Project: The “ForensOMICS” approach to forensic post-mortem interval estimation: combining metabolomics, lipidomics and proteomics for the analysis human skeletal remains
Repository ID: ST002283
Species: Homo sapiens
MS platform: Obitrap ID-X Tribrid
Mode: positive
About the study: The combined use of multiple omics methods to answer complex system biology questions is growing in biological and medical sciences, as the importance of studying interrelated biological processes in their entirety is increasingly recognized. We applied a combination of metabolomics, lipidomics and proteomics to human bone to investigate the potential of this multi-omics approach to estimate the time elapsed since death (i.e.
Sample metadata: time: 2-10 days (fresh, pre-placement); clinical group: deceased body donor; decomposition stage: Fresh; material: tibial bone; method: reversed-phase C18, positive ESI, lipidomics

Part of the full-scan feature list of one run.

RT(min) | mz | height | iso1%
13.26 | 895.7422 | 2.9e6 | -
13.26 | 1080.8008 | 2.8e6 | 68
13.26 | 966.7955 | 2.8e6 | -
13.26 | 1036.7741 | 2.5e6 | -
13.26 | 1124.8270 | 2.4e6 | 78
13.26 | 966.8379 | 2.4e6 | -
13.26 | 1008.8455 | 2.0e6 | -
13.26 | 972.7876 | 1.8e6 | 65
13.26 | 776.5750 | 1.6e6 | 28
13.26 | 818.6881 | 1.5e6 | 48
13.26 | 794.6516 | 1.4e6 | -
13.26 | 1140.8225 | 1.3e6 | 76
13.26 | 892.7221 | 1.0e6 | -
13.26 | 864.6277 | 9.1e5 | -
13.26 | 797.6703 | 9.1e5 | -
13.26 | 946.1560 | 8.6e5 | -
13.26 | 843.7083 | 8.2e5 | -
13.26 | 916.7242 | 7.3e5 | -
13.26 | 925.7109 | 7.1e5 | -
13.26 | 858.7615 | 6.7e5 | -
13.26 | 828.7178 | 6.2e5 | -
13.26 | 1010.8582 | 6.1e5 | -
13.26 | 836.6980 | 6.0e5 | -
13.26 | 807.6911 | 5.9e5 | -
13.26 | 910.1267 | 5.7e5 | -
13.26 | 969.7393 | 5.7e5 | -
13.26 | 673.5306 | 5.5e5 | -
13.26 | 642.4807 | 5.5e5 | -
13.27 | 911.7343 | 2.5e6 | 53
13.27 | 959.8115 | 1.4e6 | -
13.27 | 883.7034 | 7.2e5 | -
13.28 | 960.8241 | 2.8e6 | -
13.28 | 937.8244 | 1.6e6 | -
13.28 | 994.7560 | 6.3e5 | -
13.28 | 885.7192 | 6.1e5 | -
13.28 | 640.5378 | 7.6e5 | -
13.28 | 942.8025 | 7.3e5 | -
13.28 | 910.7276 | 7.0e5 | -
13.28 | 1170.8614 | 6.4e5 | -
13.28 | 1126.8352 | 5.9e5 | -
13.29 | 744.5858 | 9.8e5 | -
13.29 | 1006.8307 | 7.8e5 | -
13.31 | 944.7566 | 3.4e6 | -
13.31 | 584.4751 | 3.4e6 | -
13.31 | 894.7398 | 2.7e6 | -
13.31 | 857.6010 | 2.6e6 | 79
13.31 | 992.7475 | 2.6e6 | 65
13.31 | 540.4123 | 2.6e6 | 29
13.31 | 601.4733 | 2.4e6 | -
13.31 | 628.5013 | 2.3e6 | 36
13.31 | 584.4387 | 2.1e6 | -
13.31 | 860.6687 | 1.9e6 | 45
13.31 | 672.5279 | 1.9e6 | -
13.31 | 816.6419 | 1.7e6 | 36
13.31 | 1037.7773 | 1.6e6 | -
13.31 | 848.6967 | 1.5e6 | -
13.31 | 821.5727 | 1.5e6 | 97
13.31 | 425.3685 | 1.4e6 | -
13.31 | 832.6373 | 1.3e6 | -
13.31 | 658.4765 | 1.3e6 | -
13.31 | 955.7639 | 1.2e6 | -
13.31 | 668.4845 | 1.2e6 | -
13.31 | 684.5642 | 1.2e6 | -
13.31 | 728.5919 | 1.2e6 | -
13.31 | 784.6625 | 1.2e6 | -
13.31 | 752.6414 | 1.1e6 | -
13.31 | 760.5430 | 1.1e6 | -
13.31 | 576.4123 | 1.1e6 | -
13.31 | 702.5028 | 1.0e6 | -
13.31 | 497.4261 | 9.6e5 | -
13.31 | 395.3579 | 8.8e5 | -
13.31 | 554.4276 | 8.2e5 | -
13.31 | 773.6219 | 8.2e5 | -
13.31 | 922.6704 | 7.5e5 | -
13.31 | 942.7412 | 7.3e5 | -
13.31 | 750.6265 | 7.2e5 | -
13.31 | 740.6408 | 6.7e5 | -
13.31 | 656.5327 | 5.2e5 | -
13.32 | 814.0768 | 3.5e6 | -
13.32 | 645.4677 | 3.3e6 | -
13.32 | 689.9958 | 3.0e6 | -
13.32 | 732.5491 | 2.9e6 | 40
13.32 | 799.5595 | 2.3e6 | 67
13.32 | 834.6172 | 2.1e6 | -
13.32 | 919.7430 | 2.0e6 | -
13.32 | 814.5782 | 1.6e6 | -
13.32 | 1008.7428 | 1.4e6 | -
13.32 | 1096.7957 | 1.3e6 | 75
13.32 | 901.6279 | 1.2e6 | 45
13.32 | 716.5172 | 1.2e6 | -
13.32 | 820.6008 | 1.0e6 | -
13.32 | 923.6402 | 8.5e5 | -
13.32 | 407.3385 | 8.2e5 | -
13.32 | 968.8099 | 8.0e5 | -
13.32 | 760.5802 | 8.0e5 | -
13.32 | 700.5589 | 7.1e5 | -
13.32 | 391.3436 | 7.0e5 | -
13.32 | 888.1131 | 6.8e5 | -
13.32 | 577.7458 | 6.4e5 | -
13.32 | 755.6611 | 5.1e5 | -
13.33 | 711.5072 | 3.4e6 | -
13.33 | 835.5877 | 2.7e6 | 92
13.33 | 1168.8533 | 2.5e6 | 65
13.33 | 948.7220 | 1.9e6 | 63
13.33 | 672.4914 | 1.6e6 | -
13.33 | 1052.7693 | 1.6e6 | 53
13.33 | 549.9192 | 1.4e6 | -
13.33 | 664.4612 | 1.3e6 | -
13.33 | 843.5852 | 1.3e6 | 88
13.33 | 964.7159 | 1.3e6 | -
13.33 | 579.9299 | 1.2e6 | -
13.33 | 876.6642 | 1.2e6 | -
13.33 | 624.4572 | 9.9e5 | -
13.33 | 705.0141 | 9.8e5 | -
13.33 | 960.7512 | 9.1e5 | 77
13.33 | 620.4388 | 8.0e5 | -
13.33 | 510.4019 | 8.0e5 | -
13.33 | 629.4686 | 7.9e5 | -
13.33 | 528.4091 | 7.6e5 | -
13.33 | 488.3605 | 7.2e5 | -
13.33 | 548.7302 | 6.9e5 | -
13.33 | 552.4853 | 6.3e5 | -
13.33 | 921.6941 | 6.1e5 | -
13.33 | 886.7505 | 3.6e6 | -
13.33 | 777.5463 | 2.5e6 | 86
13.33 | 601.9431 | 2.3e6 | -
13.33 | 439.3841 | 2.1e6 | -
13.33 | 851.7164 | 2.1e6 | -
13.33 | 790.6576 | 1.9e6 | -
13.33 | 734.5234 | 1.5e6 | -
13.33 | 526.3965 | 1.5e6 | -
13.33 | 594.4469 | 1.5e6 | -
13.33 | 421.3542 | 1.3e6 | -
13.33 | 988.7828 | 1.1e6 | -
13.33 | 532.3861 | 1.1e6 | -
13.33 | 614.4501 | 1.1e6 | -
13.33 | 1185.8516 | 9.8e5 | -
13.33 | 708.5136 | 9.8e5 | -
13.33 | 967.8421 | 9.4e5 | -
13.33 | 833.7077 | 9.2e5 | -
13.33 | 610.5422 | 7.9e5 | -
13.33 | 466.3758 | 6.7e5 | -
13.33 | 859.7232 | 6.1e5 | -
13.33 | 607.0969 | 5.9e5 | -
13.35 | 947.8851 | 1.3e6 | -
13.35 | 961.8952 | 8.3e5 | -
13.36 | 920.6904 | 1.3e6 | -
13.36 | 900.7281 | 7.4e5 | -
13.37 | 956.8654 | 1.9e6 | 80
13.37 | 605.5519 | 7.3e5 | -
13.38 | 946.8811 | 1.7e6 | -
13.38 | 905.7005 | 9.2e5 | -
13.38 | 865.5978 | 8.9e5 | -
13.39 | 940.7814 | 3.6e6 | 62
13.39 | 818.7253 | 3.5e6 | 60
13.39 | 903.7482 | 3.1e6 | -
13.39 | 897.7592 | 3.0e6 | -
13.39 | 860.7349 | 3.0e6 | 77
13.39 | 896.7585 | 2.9e6 | -
13.39 | 809.6708 | 2.9e6 | -
13.39 | 918.7395 | 2.7e6 | -
13.39 | 855.7456 | 2.6e6 | 61
13.39 | 780.6365 | 2.6e6 | 64
13.39 | 865.7696 | 2.6e6 | 58
13.39 | 894.7397 | 2.5e6 | -
13.39 | 836.7347 | 2.3e6 | -
13.39 | 871.7454 | 2.3e6 | -
13.39 | 792.7100 | 2.3e6 | 56
13.39 | 992.8508 | 2.1e6 | -
13.39 | 912.7643 | 2.1e6 | 75
13.39 | 834.7199 | 2.0e6 | -
13.39 | 796.6671 | 1.9e6 | 43
13.39 | 869.7250 | 1.9e6 | -
13.39 | 958.8076 | 1.8e6 | -
13.39 | 754.6209 | 1.8e6 | 54
13.39 | 638.5734 | 1.8e6 | -
13.39 | 963.7703 | 1.7e6 | -
13.39 | 820.6677 | 1.6e6 | 48
13.39 | 967.8006 | 1.6e6 | 65
13.39 | 778.6572 | 1.4e6 | -
13.39 | 738.6262 | 1.3e6 | -
13.39 | 811.6850 | 1.2e6 | -
13.39 | 1009.8494 | 1.1e6 | -
13.39 | 862.7888 | 1.1e6 | -
13.39 | 764.6787 | 1.1e6 | -
13.39 | 893.7255 | 1.1e6 | -
13.39 | 814.6896 | 1.1e6 | -
13.39 | 970.7703 | 1.0e6 | -
13.39 | 787.6710 | 1.0e6 | 79
13.39 | 791.5956 | 9.5e5 | -
13.39 | 846.6826 | 9.4e5 | -
13.39 | 612.5575 | 8.9e5 | -
13.39 | 766.6938 | 8.3e5 | -
13.39 | 776.6426 | 8.2e5 | -
13.39 | 830.6887 | 7.9e5 | -
13.39 | 988.7821 | 7.8e5 | -
13.39 | 736.6471 | 7.6e5 | -
13.39 | 925.7102 | 7.6e5 | -
13.39 | 957.7948 | 7.1e5 | -
13.39 | 969.7402 | 6.7e5 | -
